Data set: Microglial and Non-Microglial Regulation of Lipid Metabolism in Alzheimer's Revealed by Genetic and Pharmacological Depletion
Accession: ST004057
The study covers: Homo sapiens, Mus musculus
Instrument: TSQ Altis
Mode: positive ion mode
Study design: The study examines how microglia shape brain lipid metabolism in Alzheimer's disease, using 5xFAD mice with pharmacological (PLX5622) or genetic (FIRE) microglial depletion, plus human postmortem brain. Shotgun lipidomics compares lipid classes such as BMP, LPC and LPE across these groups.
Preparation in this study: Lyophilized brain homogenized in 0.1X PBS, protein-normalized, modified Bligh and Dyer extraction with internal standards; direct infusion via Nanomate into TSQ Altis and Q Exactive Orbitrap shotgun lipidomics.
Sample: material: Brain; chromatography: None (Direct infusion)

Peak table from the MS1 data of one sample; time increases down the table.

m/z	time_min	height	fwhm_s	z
624.6	0.83	7.0e5	4	-
904.0	0.83	4.2e5	4	-
895.7	0.83	3.0e5	7	-
856.3	0.83	3.0e5	5	-
887.4	0.83	3.0e5	255	-
714.5	0.84	6.3e5	3	-
963.4	0.84	3.0e5	5	-
892.1	0.84	3.1e5	5	-
994.4	0.84	2.8e5	5	-
923.3	0.85	2.9e5	10	-
891.2	0.85	2.9e5	6	-
513.6	0.86	5.5e5	5	-
579.6	0.86	3.8e5	3	-
964.7	0.86	3.4e5	6	-
859.7	0.86	3.4e5	3	-
905.1	0.86	2.7e5	7	-
585.6	0.87	1.4e6	7	-
801.6	0.87	4.0e5	6	-
823.9	0.87	3.5e5	9	-
514.5	0.89	6.5e5	5	-
863.7	0.89	4.2e5	4	-
920.6	0.89	3.6e5	4	-
829.0	0.89	3.3e5	6	-
984.8	0.89	2.7e5	6	-
577.0	0.90	1.1e6	6	-
665.9	0.90	4.2e5	6	-
639.9	0.90	4.0e5	5	-
726.2	0.90	3.7e5	6	-
511.6	0.90	3.7e5	9	-
610.0	0.90	3.2e5	250	-
910.0	0.90	3.0e5	9	-
994.0	0.90	2.8e5	4	-
553.6	0.90	9.7e5	7	-
596.9	0.90	6.9e5	4	-
600.3	0.90	6.3e5	6	-
720.2	0.90	4.1e5	8	-
728.8	0.90	3.4e5	4	-
919.4	0.90	3.2e5	6	-
829.7	0.90	3.1e5	5	-
977.5	0.90	2.9e5	290	-
